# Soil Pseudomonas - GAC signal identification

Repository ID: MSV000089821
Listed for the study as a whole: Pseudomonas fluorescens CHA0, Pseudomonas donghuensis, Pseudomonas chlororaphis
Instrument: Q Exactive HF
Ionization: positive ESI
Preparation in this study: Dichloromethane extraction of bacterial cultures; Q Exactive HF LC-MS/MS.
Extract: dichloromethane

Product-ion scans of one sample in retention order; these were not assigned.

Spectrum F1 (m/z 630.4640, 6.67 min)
strong (>30%): 99.0808 74.0970
medium (5-30%): 548.1508 120.0592 101.9133 101.9022

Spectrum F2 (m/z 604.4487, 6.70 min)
strong (>30%): 74.0969
medium (5-30%): 363.1703 307.1090 251.0464 57.0705
weak (<5%): 419.2298 224.0929

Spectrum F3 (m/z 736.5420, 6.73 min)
strong (>30%): 74.0969
medium (5-30%): 663.4511 607.3900 551.3278 495.2653 439.2035 57.0706
weak (<5%): 383.1400

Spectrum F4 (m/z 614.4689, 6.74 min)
strong (>30%): 485.3177 429.2554 74.0970
medium (5-30%): 541.3776 373.1913 318.6568 317.1317 57.0707
weak (<5%): 372.7658

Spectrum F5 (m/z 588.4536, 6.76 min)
strong (>30%): 403.2397 74.0970
medium (5-30%): 515.3614 459.2975 347.1762 291.1153 225.0495 57.0705
weak (<5%): 105.1190 91.9585

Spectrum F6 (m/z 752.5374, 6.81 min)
strong (>30%): 623.3851 567.3234 511.2603 455.1981 74.0969
medium (5-30%): 491.7779 399.1341 305.0937 303.3386 57.0705

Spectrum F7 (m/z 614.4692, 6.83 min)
strong (>30%): 429.2547 74.0969
medium (5-30%): 541.3762 485.3171 373.1924 317.1292 219.1933 219.1670 57.0705
weak (<5%): 303.3321

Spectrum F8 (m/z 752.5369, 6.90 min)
strong (>30%): 74.0969
medium (5-30%): 661.4307 567.3228 549.3098 511.2563 493.2477 303.3281 220.2051 220.1793 57.0704

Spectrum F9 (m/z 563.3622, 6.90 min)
strong (>30%): 563.3603
medium (5-30%): 218.6613 218.6355 210.0537 165.5454
weak (<5%): 259.7036 123.0629 71.8695 64.8119

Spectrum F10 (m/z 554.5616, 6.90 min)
strong (>30%): 74.0969
medium (5-30%): 435.0536 222.0535 57.0705

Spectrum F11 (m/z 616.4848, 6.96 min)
strong (>30%): 431.2707 74.0970
medium (5-30%): 543.3930 487.3317 375.2069 319.1445 303.3455 219.7460 57.0705
weak (<5%): 88.9750

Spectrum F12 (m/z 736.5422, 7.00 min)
strong (>30%): 74.0970
medium (5-30%): 663.4536 607.3892 551.3270 495.2657 439.2021 57.0705
weak (<5%): 345.1606

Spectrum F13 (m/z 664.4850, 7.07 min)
strong (>30%): 479.2700 74.0969
medium (5-30%): 552.3273 535.3369 496.2634 423.2058 412.0522 246.8917 225.0379 57.0706

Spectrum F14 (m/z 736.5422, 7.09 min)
strong (>30%): 74.0970
medium (5-30%): 607.3934 551.3283 495.2651 439.2016 57.0705
weak (<5%): 663.4493 383.1408 222.0419

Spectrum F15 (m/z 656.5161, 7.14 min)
strong (>30%): 527.3648 74.0969
medium (5-30%): 598.7982 583.4255 471.3019 458.6888 415.2361 225.0335 57.0706
weak (<5%): 56.0296

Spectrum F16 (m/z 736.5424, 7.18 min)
strong (>30%): 74.0969
medium (5-30%): 607.3867 551.3297 495.2643 439.2035 57.0705
weak (<5%): 663.4528

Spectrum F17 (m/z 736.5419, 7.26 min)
strong (>30%): 74.0969
medium (5-30%): 607.3870 551.3301 495.2638 439.2011 220.2024 57.0705
weak (<5%): 663.4507 383.1380

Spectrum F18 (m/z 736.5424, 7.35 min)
strong (>30%): 74.0969
medium (5-30%): 607.3903 551.3262 495.2661 439.2030 220.1969 57.0705
weak (<5%): 663.4470 383.1386

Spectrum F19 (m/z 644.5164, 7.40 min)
strong (>30%): 459.3006 74.0969
medium (5-30%): 571.4281 515.3658 424.9259 403.2374 347.1769 57.0705

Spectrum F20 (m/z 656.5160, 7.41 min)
strong (>30%): 527.3645 471.3015 415.2389 74.0969
medium (5-30%): 583.4254 359.1768 57.0705
weak (<5%): 345.1577

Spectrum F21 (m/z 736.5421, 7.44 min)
strong (>30%): 74.0969
medium (5-30%): 607.3856 551.3284 495.2647 439.2018 57.0705
weak (<5%): 663.4458 383.1399

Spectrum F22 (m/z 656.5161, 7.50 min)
strong (>30%): 471.3033 74.0970
medium (5-30%): 583.4211 527.3641 415.2382 345.1637 69.0705 57.0705
weak (<5%): 359.1737 166.1676

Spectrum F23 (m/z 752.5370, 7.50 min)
strong (>30%): 74.0969
medium (5-30%): 711.3787 623.3875 567.3193 511.2579 455.1949 225.0432 57.0705
weak (<5%): 424.6774 303.3262

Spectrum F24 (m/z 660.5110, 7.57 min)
strong (>30%): 74.0969
medium (5-30%): 419.2340 363.1714 307.1082 251.0464 57.0705

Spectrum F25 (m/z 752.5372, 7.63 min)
strong (>30%): 74.0969
medium (5-30%): 567.3229 511.2529 455.1967 399.1346 225.0227 57.0705
weak (<5%): 711.3672 681.1882 315.7956

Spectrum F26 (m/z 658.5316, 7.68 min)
strong (>30%): 473.3169 74.0970
medium (5-30%): 585.4405 529.3798 417.2541 361.1935 57.0705

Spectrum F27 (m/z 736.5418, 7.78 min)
strong (>30%): 74.0970
medium (5-30%): 551.3251 495.2625 439.2029 57.0704
weak (<5%): 607.3918 535.8668 438.8939 383.1393 121.0596

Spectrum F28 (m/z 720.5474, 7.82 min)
strong (>30%): 591.3952 535.3329 479.2709 74.0969
medium (5-30%): 647.4582 423.2082 385.2274 218.7802 57.0705
weak (<5%): 329.1667

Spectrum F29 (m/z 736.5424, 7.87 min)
strong (>30%): 74.0970
medium (5-30%): 551.3244 495.2635 439.2022 221.2406 221.2185 57.0704
weak (<5%): 607.3951 550.1823 383.1405

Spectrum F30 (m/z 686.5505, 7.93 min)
strong (>30%): 74.0969 57.0705
medium (5-30%): 445.2718 389.2112 333.1457 303.3283 149.0957
weak (<5%): 408.3042 393.2791 277.0863

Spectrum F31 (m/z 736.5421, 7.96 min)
strong (>30%): 74.0969
medium (5-30%): 551.3257 495.2661 439.2007 57.0706
weak (<5%): 607.3865 383.1391 303.3140 226.9508

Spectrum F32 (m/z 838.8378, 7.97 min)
strong (>30%): 226.9511 158.9638 90.9770
medium (5-30%): 362.9256 294.9361
weak (<5%): 430.9118

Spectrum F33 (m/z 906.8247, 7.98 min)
strong (>30%): 226.9512 158.9641 90.9770
medium (5-30%): 430.9118 362.9274 294.9381
weak (<5%): 226.9256 225.0238

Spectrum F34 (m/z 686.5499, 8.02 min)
strong (>30%): 74.0969 57.0705
medium (5-30%): 445.2735 389.2102 333.1483 239.1062
weak (<5%): 408.3006 295.1686 277.0853 149.0958

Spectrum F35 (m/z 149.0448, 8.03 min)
strong (>30%): 149.0447 122.0716 121.0288 108.0559 91.0574 75.0262 73.0475
medium (5-30%): 107.0864 84.0881 71.9468

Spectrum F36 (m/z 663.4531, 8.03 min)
strong (>30%): 551.3286 495.2657 439.2031 383.1400 327.0772
medium (5-30%): 663.4542 607.3882 222.9376 57.0706
weak (<5%): 55.0283

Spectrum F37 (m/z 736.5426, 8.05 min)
strong (>30%): 74.0970
medium (5-30%): 495.2660 439.2030 57.0705
weak (<5%): 607.3895 551.3298 383.1413

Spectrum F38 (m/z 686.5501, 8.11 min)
strong (>30%): 74.0969 57.0705
medium (5-30%): 445.2720 408.3004 389.2091 333.1484 277.0849 239.1064 206.0056
weak (<5%): 295.1683

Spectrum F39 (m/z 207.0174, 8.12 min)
strong (>30%): 133.9745 115.9642
medium (5-30%): 184.0014 165.1131 116.9717
weak (<5%): 165.9909

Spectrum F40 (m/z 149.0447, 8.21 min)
strong (>30%): 149.0448 121.0286 93.0369 91.0578 75.0267 73.0473
medium (5-30%): 65.0391

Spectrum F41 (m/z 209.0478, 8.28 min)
strong (>30%): 203.9369 117.9593
medium (5-30%): 209.0465 185.9281

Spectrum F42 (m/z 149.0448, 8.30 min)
strong (>30%): 149.0448 93.0370 91.0580 73.0474
medium (5-30%): 121.0285 79.0207 75.0266 57.9749

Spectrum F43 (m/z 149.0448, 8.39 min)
strong (>30%): 149.0447 93.0371 91.0578 73.0472
medium (5-30%): 121.0290 113.9638 87.0282 75.0267

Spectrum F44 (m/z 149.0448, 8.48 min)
strong (>30%): 149.0445 121.0284 93.0374 91.0578 73.0472
medium (5-30%): 75.0266 65.0391 51.9148

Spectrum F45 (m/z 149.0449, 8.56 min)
strong (>30%): 149.0446 93.0374 91.0577 73.0472
medium (5-30%): 121.0285 115.9705 107.9061 93.0706 75.0266 65.0390

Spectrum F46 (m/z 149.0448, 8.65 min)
strong (>30%): 149.0449 121.0283 93.0367 91.0578 73.0472
medium (5-30%): 121.0380 115.9699 102.8866 75.0268

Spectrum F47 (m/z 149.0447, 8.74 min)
strong (>30%): 149.0448 93.0376 91.0577 75.0266 73.0474
medium (5-30%): 143.9265 121.0284 115.9700

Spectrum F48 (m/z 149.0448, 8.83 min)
strong (>30%): 149.0447 121.0285 93.0369 91.0576 75.0265 73.0474
medium (5-30%): 143.9267 121.0387 115.9703 107.9060

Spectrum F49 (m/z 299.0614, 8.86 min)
strong (>30%): 299.0608
medium (5-30%): 285.0284 283.0298 268.9964 221.1062 91.0574
weak (<5%): 54.9344

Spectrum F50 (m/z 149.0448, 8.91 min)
strong (>30%): 149.0448 93.0372 91.0578 75.0266 73.0472
medium (5-30%): 133.0141 121.0284 115.9700 107.9065 65.0392

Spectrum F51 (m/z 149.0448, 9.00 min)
strong (>30%): 149.0447 93.0373 91.0578
medium (5-30%): 143.9279 121.0384 121.0284 78.8986 75.0267 73.0473 65.0389

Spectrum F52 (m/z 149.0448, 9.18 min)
strong (>30%): 149.0447 121.0284 93.0371 91.0577 73.0475
medium (5-30%): 143.9272 115.9707 94.0194 75.0265 65.0390

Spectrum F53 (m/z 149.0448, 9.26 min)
strong (>30%): 149.0445 121.0290 93.0371 91.0577 75.0268 73.0474
medium (5-30%): 133.0147 131.0328 123.1177 115.9698

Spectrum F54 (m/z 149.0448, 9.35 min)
strong (>30%): 149.0446 121.0283 93.0372 91.0578 73.0472
medium (5-30%): 133.0148 131.0326 115.9703 75.0267 65.0391

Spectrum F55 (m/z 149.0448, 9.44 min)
strong (>30%): 149.0451 93.0373 91.0578 73.0473
medium (5-30%): 121.0656 121.0398 121.0284 115.9704 75.0268 65.0393

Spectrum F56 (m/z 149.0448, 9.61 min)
strong (>30%): 149.0451 121.0285 93.0373 91.0578 73.0476
medium (5-30%): 131.0325 116.9665 115.9700 75.0266

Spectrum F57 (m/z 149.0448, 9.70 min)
strong (>30%): 149.0447 93.0370 91.0578 73.0472
medium (5-30%): 140.9138 121.0284 115.9698 88.0834 75.0266 65.0391

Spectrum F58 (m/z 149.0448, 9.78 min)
strong (>30%): 149.0448 121.0284 93.0372 91.0577 73.0471
medium (5-30%): 121.0635 93.0699 75.0266

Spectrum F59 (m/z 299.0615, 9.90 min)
strong (>30%): 299.0615 285.0274
medium (5-30%): 283.0290 268.9985 225.2742 91.0580 73.0473
weak (<5%): 133.0157 122.9795 84.1023

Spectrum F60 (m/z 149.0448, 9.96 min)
strong (>30%): 149.0448 121.0283 93.0369 91.0579 73.0474
medium (5-30%): 75.0266 74.8735 65.0390

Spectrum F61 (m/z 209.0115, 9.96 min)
strong (>30%): 209.0122
medium (5-30%): 207.0340

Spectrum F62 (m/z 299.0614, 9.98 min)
strong (>30%): 299.0614 285.0291 268.9958
medium (5-30%): 283.0510 283.0278 224.8825 91.0576 73.0472
